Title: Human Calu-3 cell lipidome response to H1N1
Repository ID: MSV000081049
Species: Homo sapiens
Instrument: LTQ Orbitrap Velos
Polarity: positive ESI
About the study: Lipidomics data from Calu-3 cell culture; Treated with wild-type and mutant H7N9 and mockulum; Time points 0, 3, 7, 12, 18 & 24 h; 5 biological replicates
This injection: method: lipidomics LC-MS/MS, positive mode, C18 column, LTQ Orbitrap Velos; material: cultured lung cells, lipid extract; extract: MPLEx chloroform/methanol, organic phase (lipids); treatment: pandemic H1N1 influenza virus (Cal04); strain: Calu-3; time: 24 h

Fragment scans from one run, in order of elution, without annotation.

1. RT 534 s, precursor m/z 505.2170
dominant [25-100%]: 488.353, 487.269, 496.319, 445.179. intermediate [5-25%]: 461.135, 443.148, 477.084, 447.197, 493.970, 420.948, 448.147, 458.943, 387.065, 359.055, 433.222, 371.299, 445.978, 407.098, 415.278, 474.291, 428.371, 476.390.

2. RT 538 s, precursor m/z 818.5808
dominant [25-100%]: 633.683, 783.376. intermediate [5-25%]: 731.572, 800.357, 653.406, 632.787, 634.338, 758.247, 714.074, 671.483. minor [0-5%]: 783.979, 700.420, 178.851, 775.211, 611.548, 746.040, 729.364.

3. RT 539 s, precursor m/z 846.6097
dominant [25-100%]: 661.648. intermediate [5-25%]: 564.312, 828.641, 759.530, 660.671, 562.254, 662.670, 659.639, 605.391, 816.120. minor [0-5%]: 810.277, 784.794, 829.352, 639.535.

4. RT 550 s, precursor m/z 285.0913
dominant [25-100%]: 239.060, 267.171, 242.976. intermediate [5-25%]: 268.052, 225.136, 253.137, 229.105, 222.985, 221.155, 257.200, 215.114, 266.242, 187.020, 240.246, 209.173, 226.959, 172.998, 240.974, 197.104, 249.131.

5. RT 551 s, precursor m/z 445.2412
dominant [25-100%]: 429.051, 427.310. intermediate [5-25%]: 436.828, 399.356.

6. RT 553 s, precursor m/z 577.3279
dominant [25-100%]: 415.268. intermediate [5-25%]: 416.244, 560.175, 559.292, 519.050, 493.162, 517.200, 184.964, 532.870, 566.223, 567.852. minor [0-5%]: 548.310, 542.344.

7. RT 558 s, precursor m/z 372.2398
dominant [25-100%]: 356.172, 357.107. intermediate [5-25%]: 355.089. minor [0-5%]: 326.245, 187.052.

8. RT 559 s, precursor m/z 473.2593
dominant [25-100%]: 455.277, 456.309, 465.053, 427.301, 412.927, 415.072, 400.983, 423.490, 429.264. intermediate [5-25%]: 457.503, 242.153, 410.305, 432.031, 353.018, 442.021, 388.142, 437.087, 389.392, 330.143, 269.216, 411.166, 293.115.

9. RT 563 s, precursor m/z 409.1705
dominant [25-100%]: 391.206, 392.289, 351.279. intermediate [5-25%]: 349.135, 364.295, 373.185, 400.729, 346.313, 320.943, 369.278, 363.417, 365.024, 335.148, 352.327, 374.204, 309.020, 219.138, 381.126, 347.036, 289.037, 362.698, 296.222.

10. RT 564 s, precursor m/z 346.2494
dominant [25-100%]: 329.156, 328.122, 311.380, 302.048, 285.933. intermediate [5-25%]: 254.318, 283.066, 240.087, 288.064, 225.099, 258.146, 318.987, 229.119, 155.141, 305.906, 301.304, 252.091, 290.114, 269.858, 156.028, 104.897, 227.110.

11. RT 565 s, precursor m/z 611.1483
dominant [25-100%]: 611.150, 422.995, 555.088. intermediate [5-25%]: 356.067, 147.115, 499.026, 355.066, 239.044. minor [0-5%]: 163.014, 392.985, 221.081, 295.107, 149.043, 285.007.

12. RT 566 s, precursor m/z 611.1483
dominant [25-100%]: 555.129. intermediate [5-25%]: 356.058, 355.074.
